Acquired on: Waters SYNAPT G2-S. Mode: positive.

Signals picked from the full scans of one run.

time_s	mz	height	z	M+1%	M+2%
395	1169.439	4.8e3	-	-	-
395	1166.201	4.6e3	-	-	-
395	1040.514	2.1e3	-	-	-
395	1112.547	1.7e3	-	-	-
396	1169.809	6.6e3	2	197	-
396	1112.142	2.2e3	-	-	-
396	1100.534	2.2e3	-	-	-
396	1037.073	1.5e3	-	-	-
397	985.540	7.4e3	-	-	-
397	1097.831	6.4e3	-	-	-
397	984.955	5.5e3	-	-	-
397	986.059	5.0e3	-	-	-
397	1100.305	4.4e3	-	-	-
398	1166.311	5.3e3	-	-	-
398	1040.117	1.9e3	-	-	-
398	1169.894	1.8e3	2	74	-
400	1182.143	5.9e3	-	-	-
400	1097.541	2.2e3	-	-	-
400	1050.407	1.2e3	-	-	-
401	1100.425	7.7e3	1	99	-
401	1040.458	7.6e3	-	-	-
401	1101.478	7.0e3	-	-	-
401	1040.299	6.2e3	-	-	-
401	1039.182	5.5e3	-	-	-
401	1101.716	5.2e3	-	-	-
401	1098.011	4.7e3	-	-	-
401	1097.952	4.6e3	-	-	-
401	1036.955	3.3e3	-	-	-
401	1040.072	3.1e3	-	-	-
401	1170.260	1.6e3	-	-	-
401	1170.762	1.0e3	-	-	-
401	1170.950	8.4e2	-	-	-
402	1039.344	2.2e3	-	-	-
403	1169.461	7.0e3	-	-	-
403	1168.944	6.1e3	-	-	-
403	1166.068	4.9e3	-	-	-
403	219.137	2.0e3	-	-	-
403	1036.891	1.0e3	-	-	-
403	1099.966	7.6e2	-	-	-
405	1181.956	1.4e3	-	-	-
405	1181.893	1.2e3	-	-	-
405	250.177	1.0e3	-	-	-
405	982.062	6.6e2	-	-	-
406	1101.361	4.2e3	-	-	-
406	332.153	2.5e3	-	-	-
406	1168.383	1.2e3	-	-	-
406	1036.675	1.1e3	-	-	-
406	984.693	1.0e3	-	-	-
406	1181.642	1.0e3	-	-	-
407	1166.322	2.0e3	-	-	-
407	1101.129	1.0e3	-	-	-
407	984.897	8.6e2	-	-	-
408	1112.191	1.3e3	-	-	-
409	1101.362	1.1e3	-	-	-
409	1039.666	9.8e2	1	74	-
409	237.149	9.6e2	-	-	-
410	1036.845	1.9e3	-	-	-
410	1170.064	9.9e2	-	-	-
410	1100.303	9.8e2	-	-	-
410	308.207	7.8e2	-	-	-
411	1169.437	4.2e3	-	-	-
411	1170.637	4.2e3	-	-	-
411	1166.014	1.1e3	-	-	-
412	1166.273	7.6e2	-	-	-
413	1040.733	8.8e2	-	-	-
413	1169.069	8.1e2	1	108	-
414	1100.363	1.2e3	3	111	-
414	1100.533	1.0e3	-	-	-
414	1170.014	9.3e2	-	-	-
414	982.279	8.2e2	-	-	-
414	1040.352	6.8e2	-	-	-
416	1040.288	1.3e3	-	-	-
416	1050.739	1.2e3	-	-	-
418	1169.198	1.4e3	-	-	-
420	221.153	1.2e3	-	-	-
420	1097.716	1.1e3	-	-	-
420	1166.517	9.9e2	-	-	-
421	179.143	7.4e3	1	16	-
421	368.150	4.5e3	1	18	-
421	384.116	2.7e3	-	-	-
421	1101.373	8.6e2	-	-	-
421	1101.183	5.6e2	-	-	-
422	1101.305	7.6e2	-	-	-
422	390.132	6.5e2	-	-	-
422	444.147	4.2e2	-	-	-
423	1039.280	6.7e2	-	-	-
425	1069.559	2.8e3	1	71	-
426	1112.317	5.2e2	-	-	-
426	125.987	4.6e2	-	-	-
427	219.138	7.1e2	-	-	-
429	330.174	5.0e2	-	-	-
429	1169.065	4.6e2	-	-	-
429	1036.846	3.8e2	-	-	-
430	351.257	7.4e2	-	-	-
430	985.739	5.2e2	-	-	-
431	1040.398	5.5e2	-	-	-
431	1039.552	5.3e2	-	-	-
431	139.988	3.8e2	-	-	-
432	1101.427	7.8e2	-	-	-
433	423.234	8.2e2	-	-	-
434	357.164	4.2e2	-	-	-
436	334.235	5.0e2	-	-	-
437	974.494	3.1e3	1	45	-
437	228.268	1.2e3	-	-	-
437	616.463	4.6e2	-	-	-
437	333.203	3.8e2	-	-	-
437	220.919	3.6e2	-	-	-
437	357.169	3.6e2	-	-	-
438	293.174	3.6e2	-	-	-
441	357.206	1.4e3	-	-	-
441	976.500	6.6e2	-	-	-
442	336.251	7.7e2	-	-	-
443	979.447	4.5e2	-	-	-
445	119.086	2.9e3	-	-	-
445	279.233	7.8e2	-	-	-
450	186.185	4.6e2	-	-	-
451	337.234	9.2e2	-	-	-
451	144.992	8.3e2	-	-	-
451	674.505	5.4e2	-	-	-
451	353.209	5.3e2	-	-	-
452	268.264	5.6e3	-	-	-
454	105.034	4.2e2	-	-	-
455	307.188	2.3e3	1	17	-
455	346.311	2.2e3	-	-	-
455	350.254	1.4e3	-	-	-
456	323.163	7.1e2	-	-	-
456	304.300	5.3e2	-	-	-
456	974.504	4.1e2	1	76	-
459	103.076	6.9e3	-	-	-
459	175.133	6.5e3	1	11	-
459	359.241	1.8e3	-	-	-
462	277.216	9.0e2	-	-	-
462	228.269	5.9e2	-	-	-
463	320.256	2.1e3	-	-	-
463	293.211	3.6e2	-	-	-
464	374.327	2.3e3	-	-	-
464	732.547	9.2e2	1	25	-
465	334.235	9.9e2	-	-	-
465	212.238	6.0e2	-	-	-
466	823.313	4.3e3	1	48	-
466	839.289	3.3e3	1	43	-
466	495.326	1.7e3	-	-	-
466	397.162	6.0e2	1	38	-
467	818.359	2.1e3	1	61	-
467	401.238	4.1e2	-	-	-
468	640.347	1.1e3	-	-	-
468	307.228	4.1e2	-	-	-
470	315.196	5.6e2	-	-	-
471	184.073	1.3e3	-	-	-
471	354.287	4.3e2	-	-	-
472	321.203	4.3e2	-	-	-
473	526.293	1.1e3	-	-	-
474	568.340	4.3e3	1	40	-
474	517.335	5.3e2	-	-	-
474	435.205	4.1e2	-	-	-
476	318.241	5.0e3	-	-	-
476	544.335	3.4e3	1	20	-
476	460.283	3.2e3	-	-	-
476	337.274	2.5e3	1	30	-
476	334.214	1.2e3	-	-	-
476	279.231	8.4e2	-	-	-
476	255.280	5.8e2	-	-	-
476	376.357	3.8e2	-	-	-
476	348.326	3.8e2	-	-	-
476	839.286	3.8e2	1	72	-
477	289.154	3.1e3	-	-	-
477	502.329	2.9e3	-	-	-
477	104.108	1.9e3	-	-	-
477	790.590	5.3e2	-	-	-
478	314.284	1.5e3	1	24	-
479	365.136	2.9e3	-	-	-
480	318.240	3.1e3	-	-	-
481	413.136	9.6e2	1	40	27
481	413.267	7.8e2	1	12	-
481	374.341	6.7e2	-	-	-
481	555.294	6.2e2	-	-	-
483	212.238	1.2e3	-	-	-
483	119.086	6.9e2	-	-	-
483	508.341	5.2e2	-	-	-
483	579.295	4.1e2	-	-	-
484	296.295	3.4e3	1	8	-
484	184.074	9.3e2	-	-	-
484	282.280	4.8e2	-	-	-
486	277.216	1.8e3	-	-	-
486	325.211	8.5e2	-	-	-
486	105.034	8.0e2	-	-	-
486	357.170	7.9e2	-	-	-
486	351.191	6.5e2	-	-	-
486	690.485	4.6e2	-	-	-
486	317.210	4.5e2	-	-	-
487	381.109	3.0e3	1	23	-
487	163.076	1.3e3	-	-	-
487	327.193	7.4e2	-	-	-
487	631.390	6.8e2	-	-	-
487	660.487	6.1e2	-	-	-
488	608.403	2.1e3	-	-	-
488	335.219	1.8e3	-	-	-
488	609.379	8.3e2	-	-	-
488	587.365	7.7e2	-	-	-
488	388.343	3.9e2	-	-	-
489	572.436	2.2e3	-	-	-
489	269.209	1.6e3	-	-	-
489	445.260	7.6e2	1	14	-
489	543.339	7.2e2	-	-	-
489	646.454	4.3e2	-	-	-
489	848.630	4.2e2	-	-	-
490	240.269	7.6e3	1	13	-
490	299.162	4.1e3	-	-	-
490	440.358	2.7e3	-	-	-
490	484.384	2.4e3	-	-	-
490	429.282	2.2e3	-	-	-
490	313.273	1.2e3	1	24	-
490	821.560	7.0e2	-	-	-
490	555.291	6.3e2	-	-	-
490	864.586	5.9e2	1	54	-
490	753.436	5.4e2	1	39	-
490	281.248	4.6e2	-	-	-
490	133.086	4.2e2	-	-	-
491	395.206	6.5e3	-	-	-
491	732.509	5.4e3	1	35	11
491	484.254	3.8e3	1	24	-
491	776.534	2.5e3	1	57	13
491	820.563	1.6e3	1	25	-
491	467.227	1.4e3	-	-	-
491	665.387	1.4e3	1	36	12
491	225.112	1.0e3	-	-	-
491	666.448	7.8e2	-	-	-
491	520.329	6.8e2	-	-	-
491	468.354	3.6e2	-	-	-
492	473.308	6.7e3	1	24	-
492	227.200	4.5e3	1	24	-
492	489.283	2.6e3	1	27	-
492	451.326	2.2e3	1	20	-
492	283.264	2.1e3	-	-	-
492	149.023	1.4e3	-	-	-
492	649.411	1.4e3	1	31	-
492	709.411	9.8e2	1	37	14
492	693.437	7.9e2	1	28	-
492	345.265	6.3e2	-	-	-
492	671.455	6.0e2	1	42	-
492	580.293	5.0e2	-	-	-
493	539.379	7.1e3	1	29	9
493	533.308	6.6e3	-	-	-
493	577.335	4.3e3	1	20	-
493	512.378	4.0e3	1	18	-
493	583.405	3.6e3	1	34	8
493	286.311	2.6e3	-	-	-
493	605.386	2.5e3	1	26	-
493	621.361	2.5e3	1	33	14
493	277.216	1.1e3	-	-	-
493	535.307	9.9e2	-	-	-
493	812.440	6.8e2	-	-	-
493	355.280	5.1e2	-	-	-
493	389.289	3.7e2	-	-	-
494	561.360	7.0e3	1	27	-
494	578.336	1.4e3	-	-	-
494	627.431	1.1e3	1	42	-
494	270.315	5.0e2	-	-	-
495	272.258	1.9e3	-	-	-
495	341.317	8.4e2	-	-	-
495	962.417	7.7e2	-	-	-
495	532.299	4.8e2	-	-	-
495	255.231	4.7e2	-	-	-
496	301.141	6.9e3	1	17	-
496	400.342	1.6e3	-	-	-
496	283.264	1.3e3	-	-	-
497	372.348	5.4e3	1	29	-
498	480.308	3.1e3	-	-	-
498	320.255	2.5e3	1	22	-
498	462.294	7.0e2	-	-	-
498	263.237	5.0e2	-	-	-
498	339.288	3.7e2	-	-	-
499	544.336	2.9e3	-	-	-
499	304.300	1.3e3	1	24	-
499	560.311	1.2e3	1	16	-
499	457.363	4.2e2	-	-	-
499	306.279	4.1e2	-	-	-
499	395.209	3.7e2	-	-	-
500	428.373	1.3e3	1	31	-
500	504.343	1.1e3	-	-	-
500	505.188	5.0e2	-	-	-
502	544.456	1.0e3	-	-	-
502	279.232	8.7e2	-	-	-
502	319.223	6.5e2	-	-	-
502	812.452	5.1e2	-	-	-
502	356.285	3.7e2	-	-	-
503	349.237	3.6e2	-	-	-
504	416.374	2.0e3	1	29	-
504	549.412	1.6e3	1	28	-
504	702.501	1.2e3	-	-	-
505	614.447	2.9e3	-	-	-
505	658.473	1.4e3	-	-	-
505	813.446	4.8e2	-	-	-
506	570.422	4.0e3	1	25	-
506	358.368	2.2e3	-	-	-
507	227.201	5.3e3	1	14	-
507	355.246	2.4e3	-	-	-
507	586.455	8.3e2	-	-	-
507	556.441	6.8e2	1	30	-
507	544.459	6.3e2	-	-	-
507	810.555	5.5e2	-	-	-
507	517.339	4.0e2	-	-	-
508	597.084	4.0e3	-	-	-
508	508.376	3.5e3	-	-	-
508	283.225	2.5e3	-	-	-
508	228.232	2.3e3	-	-	-
508	369.383	8.0e2	-	-	-
508	766.532	6.0e2	-	-	-
508	628.424	3.6e2	-	-	-
509	722.504	1.3e3	1	41	-
509	327.250	6.3e2	-	-	-
509	499.409	5.2e2	-	-	-
509	386.363	4.0e2	-	-	-
509	730.494	4.0e2	-	-	-
510	634.452	2.8e3	1	34	-
510	678.478	1.7e3	-	-	-
510	686.468	7.7e2	1	15	-
510	642.443	6.0e2	1	50	-
511	590.426	3.7e3	1	35	-
511	546.400	3.1e3	1	36	-
511	313.214	1.6e3	-	-	-
511	598.414	5.3e2	-	-	-
511	255.212	4.4e2	-	-	-
511	645.452	4.1e2	-	-	-
511	269.247	4.1e2	-	-	-
512	502.373	4.0e3	1	26	-
512	331.224	2.7e3	1	23	-
512	375.251	1.3e3	-	-	-
512	441.321	1.2e3	-	-	-
512	391.225	8.1e2	-	-	-
512	271.154	6.7e2	-	-	-
512	485.347	6.2e2	-	-	-
512	347.199	5.5e2	-	-	-
512	194.118	4.8e2	-	-	-
512	529.375	4.3e2	-	-	-
513	268.300	1.9e3	-	-	-
513	458.347	1.6e3	1	35	-
513	397.294	9.7e2	-	-	-
513	227.129	5.4e2	-	-	-
513	416.374	5.4e2	-	-	-
514	566.382	7.3e3	1	38	6
514	342.374	7.3e2	-	-	-
514	588.362	7.0e2	-	-	-
515	810.428	4.3e2	1	73	-
515	595.419	4.1e2	-	-	-
516	309.202	1.4e3	-	-	-
516	311.294	1.3e3	-	-	-
516	324.327	5.5e2	-	-	-
516	311.126	4.8e2	-	-	-
518	363.250	2.3e3	1	19	-
518	379.225	1.3e3	1	20	-
518	579.292	8.4e2	-	-	-
518	395.206	6.6e2	-	-	-
518	658.506	6.0e2	-	-	-
518	523.604	5.5e2	-	-	-
518	369.351	5.3e2	-	-	-
518	485.354	5.3e2	-	-	-
518	556.458	4.3e2	-	-	-
519	350.266	1.8e3	-	-	-
519	282.280	9.7e2	-	-	-
519	366.240	8.8e2	-	-	-
519	369.346	8.7e2	-	-	-
519	523.598	7.2e2	-	-	-
520	312.363	7.8e3	1	21	-
520	297.240	2.8e3	-	-	-
520	428.373	1.2e3	-	-	-
520	592.396	1.1e3	-	-	-
520	401.237	7.5e2	-	-	-
520	508.377	5.2e2	-	-	-
521	400.378	3.6e3	1	23	-
521	614.483	1.6e3	-	-	-
522	732.547	2.5e3	1	39	-
522	522.597	1.7e3	-	-	-
522	228.232	9.9e2	-	-	-
522	746.559	6.5e2	-	-	-
522	790.590	3.9e2	-	-	-
523	644.494	4.1e3	-	-	-
523	688.519	3.0e3	-	-	-
523	688.423	4.2e2	-	-	-
524	600.468	7.5e3	1	25	-
524	482.368	4.4e2	-	-	-
524	659.511	3.6e2	-	-	-
525	606.414	1.1e3	-	-	-
525	422.353	4.3e2	-	-	-
526	451.362	5.9e3	-	-	-
526	495.389	1.6e3	-	-	-
526	737.262	1.2e3	1	37	22
526	527.434	9.0e2	-	-	-
526	383.363	6.7e2	-	-	-
526	547.356	6.4e2	-	-	-
526	305.245	6.3e2	-	-	-
526	378.332	5.6e2	-	-	-
526	672.530	5.4e2	-	-	-
526	669.504	4.2e2	-	-	-
527	297.240	6.8e3	1	15	-
527	424.363	5.6e3	-	-	-
527	341.266	4.6e3	1	26	-
527	357.240	3.0e3	-	-	-
527	151.097	2.9e3	-	-	-
527	195.123	1.7e3	-	-	-
